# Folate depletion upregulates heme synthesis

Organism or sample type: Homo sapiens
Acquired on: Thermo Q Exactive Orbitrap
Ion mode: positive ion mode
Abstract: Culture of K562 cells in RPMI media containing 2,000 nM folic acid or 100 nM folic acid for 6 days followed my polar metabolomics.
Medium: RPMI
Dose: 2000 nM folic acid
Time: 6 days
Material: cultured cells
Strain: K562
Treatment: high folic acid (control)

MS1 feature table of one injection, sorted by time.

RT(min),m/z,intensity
8.31,177.051,1.9e5
8.31,302.098,1.8e5
8.31,125.035,1.8e5
8.31,321.093,1.7e5
8.31,455.049,1.6e5
8.31,363.104,1.6e5
8.31,223.027,1.5e5
8.31,491.116,1.4e5
8.31,235.030,1.4e5
8.31,216.087,1.3e5
8.31,431.089,1.3e5
8.31,374.109,1.2e5
8.31,237.001,1.1e5
8.31,211.072,1.1e5
8.31,284.088,1.1e5
8.34,234.077,7.3e5
8.34,148.061,7.1e5
8.34,302.053,6.9e5
8.34,205.069,6.6e5
8.34,319.023,6.0e5
8.34,235.093,5.5e5
8.34,243.061,4.7e5
8.34,269.077,4.0e5
8.34,330.130,2.6e5
8.34,574.095,2.5e5
8.34,90.055,2.4e5
8.34,259.114,2.4e5
8.34,415.135,2.1e5
8.34,133.061,1.8e5
8.34,390.066,1.8e5
8.34,251.022,1.7e5
8.34,373.088,1.5e5
8.34,357.093,1.4e5
8.34,329.098,1.3e5
8.34,316.188,1.2e5
8.34,226.083,1.2e5
8.38,284.077,1.1e6
8.38,424.102,9.7e5
8.38,264.108,7.7e5
8.38,122.027,4.0e5
8.38,201.016,3.5e5
8.38,237.051,3.3e5
8.38,401.120,2.3e5
8.38,138.030,2.1e5
8.38,288.084,1.8e5
8.38,369.094,1.6e5
8.38,347.109,1.5e5
8.38,280.103,1.2e5
8.41,243.011,1.6e6
8.41,325.031,4.6e5
8.41,147.077,4.1e5
8.41,241.046,2.6e5
8.41,283.093,2.0e5
8.45,353.060,1.1e6
8.45,277.103,9.4e5
8.45,263.074,9.2e5
8.45,231.098,8.1e5
8.45,350.101,6.4e5
8.45,192.087,6.0e5
8.45,322.106,6.0e5
8.45,234.097,5.4e5
8.45,256.093,4.7e5
8.45,236.113,4.4e5
8.45,247.140,3.5e5
8.45,313.067,3.1e5
8.45,194.103,2.9e5
8.45,207.098,2.7e5
8.45,285.072,2.6e5
8.45,262.092,2.6e5
8.45,280.072,2.5e5
8.45,261.058,2.4e5
8.45,272.039,1.9e5
8.45,318.093,1.7e5
8.45,395.123,1.7e5
8.45,242.077,1.6e5
8.45,124.040,1.5e5
8.45,464.145,1.4e5
8.45,302.087,1.1e5
8.47,308.091,1.7e6
8.48,239.139,1.7e6
8.48,227.055,1.7e6
8.48,298.056,1.7e6
8.48,220.082,1.3e6
8.48,432.155,1.2e6
8.48,401.215,1.1e6
8.48,277.055,1.1e6
8.48,234.061,1.1e6
8.48,281.068,1.0e6
8.48,238.092,9.8e5
8.48,225.040,9.6e5
8.48,130.050,8.9e5
8.48,201.087,8.4e5
8.48,202.072,8.4e5
8.48,275.135,7.9e5
8.48,491.145,7.8e5
8.48,167.034,7.5e5
8.48,287.087,6.8e5
8.48,176.056,6.6e5
8.48,173.056,6.5e5
8.48,209.045,6.5e5
8.48,397.146,6.4e5
8.48,190.071,6.0e5
8.48,231.061,5.7e5
8.48,172.061,5.5e5
8.48,259.093,5.3e5
8.48,158.045,5.3e5
8.48,231.050,5.3e5
8.48,218.066,5.1e5
8.48,314.086,4.6e5
8.48,257.067,4.6e5
8.48,194.066,4.5e5
8.48,326.125,4.5e5
8.48,250.056,4.4e5
8.48,312.083,4.3e5
8.48,218.030,4.3e5
8.48,171.040,4.1e5
8.48,214.035,4.0e5
8.48,206.066,3.8e5
8.48,346.125,3.7e5
8.48,191.067,3.7e5
8.48,256.045,3.5e5
8.48,263.057,3.4e5
8.48,286.056,3.4e5
8.48,169.050,3.3e5
8.48,246.061,3.3e5
8.48,261.072,3.3e5
8.48,398.093,3.3e5
8.48,360.140,3.2e5
8.48,274.056,3.2e5
8.48,215.067,3.1e5
8.48,189.051,3.1e5
8.48,146.045,3.1e5
8.48,183.077,3.1e5
8.48,242.030,3.0e5
8.48,201.051,3.0e5
8.48,264.071,2.9e5
8.48,144.029,2.8e5
8.48,270.061,2.8e5
8.48,263.000,2.7e5
8.48,154.014,2.7e5
8.48,230.114,2.7e5
8.48,350.121,2.7e5
8.48,197.045,2.6e5
8.48,195.029,2.6e5
8.48,201.040,2.6e5
8.48,227.066,2.5e5
8.48,291.082,2.5e5
8.48,278.087,2.5e5
8.48,259.044,2.5e5
8.48,303.082,2.5e5
8.48,273.072,2.4e5
8.48,272.077,2.4e5
8.48,301.056,2.4e5
8.48,194.045,2.3e5
8.48,213.040,2.2e5
8.48,306.082,2.2e5
8.48,284.040,2.2e5
8.48,226.071,2.1e5
8.48,282.082,2.1e5
8.48,255.061,2.1e5
8.48,315.174,2.0e5
8.48,362.072,2.0e5
8.48,213.051,1.9e5
8.48,226.180,1.9e5
8.48,241.082,1.9e5
8.48,188.056,1.8e5
8.48,289.103,1.8e5
8.48,219.061,1.7e5
8.48,304.066,1.7e5
8.48,187.035,1.7e5
8.48,112.040,1.6e5
8.48,250.092,1.5e5
8.48,154.050,1.5e5
8.48,324.092,1.5e5
8.48,322.077,1.5e5
8.48,158.165,1.4e5
8.48,380.083,1.4e5
8.48,186.088,1.4e5
8.48,311.087,1.4e5
8.48,319.114,1.4e5
8.48,263.088,1.3e5
8.48,210.040,1.3e5
8.48,152.034,1.3e5
8.48,138.019,1.3e5
8.48,224.077,1.2e5
8.48,163.072,1.1e5
8.52,119.034,1.0e6
8.52,316.066,8.4e5
8.52,182.045,8.3e5
8.52,257.049,8.1e5
8.52,156.029,7.4e5
8.52,233.077,7.0e5
8.52,192.050,6.7e5
8.52,223.081,5.7e5
8.52,154.071,5.7e5
8.52,174.040,5.4e5
8.52,200.056,3.6e5
8.52,230.077,3.4e5
8.52,336.022,3.3e5
8.52,236.077,3.3e5
8.52,338.342,3.3e5
8.52,137.045,3.2e5
8.52,140.034,3.1e5
8.52,232.045,3.0e5
8.52,183.029,2.9e5
8.52,294.082,2.8e5
8.52,187.060,2.7e5
8.52,151.039,2.7e5
8.52,162.040,2.7e5
8.52,161.096,2.6e5
8.52,139.039,2.5e5
8.52,189.040,2.2e5
8.52,126.055,2.0e5
8.52,159.077,1.9e5
8.52,180.068,1.8e5
8.52,242.066,1.7e5
8.52,168.029,1.7e5
8.52,236.040,1.7e5
8.52,241.018,1.5e5
8.52,292.066,1.3e5
8.52,234.185,1.2e5
8.56,210.061,1.4e6
8.56,179.041,9.9e5
8.56,177.044,9.9e5
8.56,184.024,3.1e5
8.56,343.124,2.2e5
8.56,202.035,2.0e5
8.56,156.984,2.0e5
8.56,164.092,1.8e5
8.56,153.066,1.6e5
8.56,240.108,1.4e5
8.59,444.057,1.7e6
8.59,336.053,1.6e6
8.59,717.061,1.4e6
8.59,709.073,1.4e6
8.59,499.058,1.4e6
8.59,448.051,1.3e6
8.59,501.055,1.1e6
8.59,342.044,1.1e6
8.59,285.047,1.1e6
8.59,497.061,1.0e6
8.59,144.066,7.8e5
8.59,393.050,7.6e5
8.59,442.060,7.4e5
8.59,391.054,7.2e5
8.59,109.029,7.1e5
8.59,283.050,5.9e5
8.59,719.058,5.9e5
8.59,503.052,5.6e5
8.59,287.045,5.5e5
8.59,450.048,5.4e5
8.59,395.048,4.0e5
8.59,257.077,3.9e5
8.59,389.057,3.8e5
8.59,181.038,3.8e5
8.59,495.063,3.3e5
8.59,707.077,3.3e5
8.59,721.056,2.4e5
8.59,344.042,2.3e5
8.59,289.041,2.3e5
8.63,97.029,1.7e6
8.63,114.055,1.6e6
8.63,310.113,1.5e6
8.63,302.071,1.2e6
8.63,292.103,8.3e5
8.63,230.066,7.8e5
8.63,162.051,6.8e5
8.63,357.114,6.8e5
8.63,341.124,5.7e5
8.63,208.082,5.2e5
8.63,268.045,4.2e5
8.63,224.094,3.6e5
8.63,115.958,3.2e5
8.63,164.034,3.1e5
8.63,165.087,2.9e5
8.63,185.045,2.6e5
8.66,375.199,1.2e6
8.66,402.094,1.1e6
8.66,332.147,8.1e5
8.66,125.076,8.1e5
8.66,229.080,6.4e5
8.66,157.074,6.4e5
8.66,84.044,4.7e5
8.66,297.070,3.3e5
8.66,286.103,2.7e5
8.73,666.132,1.2e6
8.73,401.136,6.0e5
8.73,221.019,4.6e5
8.77,277.084,1.2e6
8.81,251.124,1.5e6
8.81,98.984,1.4e6
8.81,86.096,1.2e6
8.81,768.121,7.5e5
8.81,794.297,6.9e5
8.81,166.063,6.7e5
8.84,389.179,1.3e6
8.84,261.605,1.3e6
8.84,133.080,1.1e6
8.84,523.199,7.7e5
8.88,258.137,1.6e6
8.88,281.096,1.6e6
8.88,361.088,1.6e6
8.88,445.163,6.7e5
8.91,90.055,1.7e6
8.91,386.168,1.2e6
8.91,129.060,8.1e5
8.91,198.124,5.0e5
8.95,201.051,5.4e5
8.95,94.062,5.0e5
8.95,169.025,3.9e5
8.95,129.105,3.5e5
8.95,129.027,2.7e5
8.98,130.063,1.2e6
8.98,405.210,3.8e5
8.98,180.087,3.8e5
8.98,172.133,3.6e5
8.98,155.045,3.6e5
8.98,217.130,3.1e5
8.98,186.040,2.9e5
8.98,159.077,2.9e5
9.02,230.186,1.2e6
9.02,342.073,1.0e6
9.02,129.071,7.6e5
9.02,277.103,5.6e5
9.02,219.098,4.6e5
9.02,277.199,3.7e5
9.02,223.048,3.1e5
9.02,154.045,3.0e5
9.02,157.074,3.0e5
9.06,203.053,1.5e6
9.06,243.098,1.2e6
9.06,239.139,7.4e5
9.06,213.099,6.6e5
9.06,760.584,6.1e5
9.06,129.139,6.0e5
9.06,198.097,5.0e5
9.06,380.083,4.6e5
9.06,190.108,4.2e5
9.06,377.203,4.2e5
9.06,302.071,4.0e5
9.06,191.049,3.7e5
9.06,72.081,3.2e5
9.06,119.045,3.0e5
9.06,112.112,2.9e5
9.06,142.086,2.7e5
9.06,125.071,2.7e5
9.06,386.147,2.6e5
9.06,179.049,2.6e5
9.06,259.093,2.4e5
9.06,128.034,2.0e5
9.06,217.046,2.0e5
9.06,240.135,2.0e5
9.06,250.094,1.9e5
9.06,119.090,1.6e5
9.09,147.095,8.9e5
9.09,708.080,1.8e5
9.13,73.790,1.2e6
9.13,419.316,5.3e5
9.13,232.083,3.4e5
9.13,305.098,3.2e5
9.13,73.902,3.0e5
9.13,147.062,2.9e5
9.13,97.029,2.7e5
9.13,215.223,2.5e5
9.13,178.071,2.3e5
9.16,136.062,1.7e6
9.16,73.789,7.7e5
9.16,147.067,7.3e5
9.16,97.991,5.3e5
9.16,184.108,4.9e5
9.16,147.169,3.1e5
9.16,128.082,2.7e5
9.16,194.118,2.1e5
9.16,787.604,1.5e5
9.20,686.098,1.7e6
9.20,130.010,1.2e6
9.20,147.029,1.1e6
9.20,235.634,9.6e5
9.20,383.094,7.0e5
9.20,226.050,6.7e5
9.20,147.088,6.0e5
9.20,130.069,5.6e5
9.20,185.024,5.1e5
9.20,220.082,3.4e5
9.20,199.181,3.1e5
9.20,85.029,3.1e5
9.20,177.128,2.6e5
9.24,331.093,1.0e6
9.24,152.032,6.4e5
9.24,112.039,6.0e5
9.24,199.072,3.6e5
9.24,315.115,3.4e5
9.24,293.146,2.8e5
9.24,85.052,2.5e5
9.24,210.073,2.5e5
9.27,147.086,1.1e6
9.27,130.089,1.1e6
9.27,147.123,1.1e6
9.27,151.048,8.8e5
9.27,130.034,4.9e5
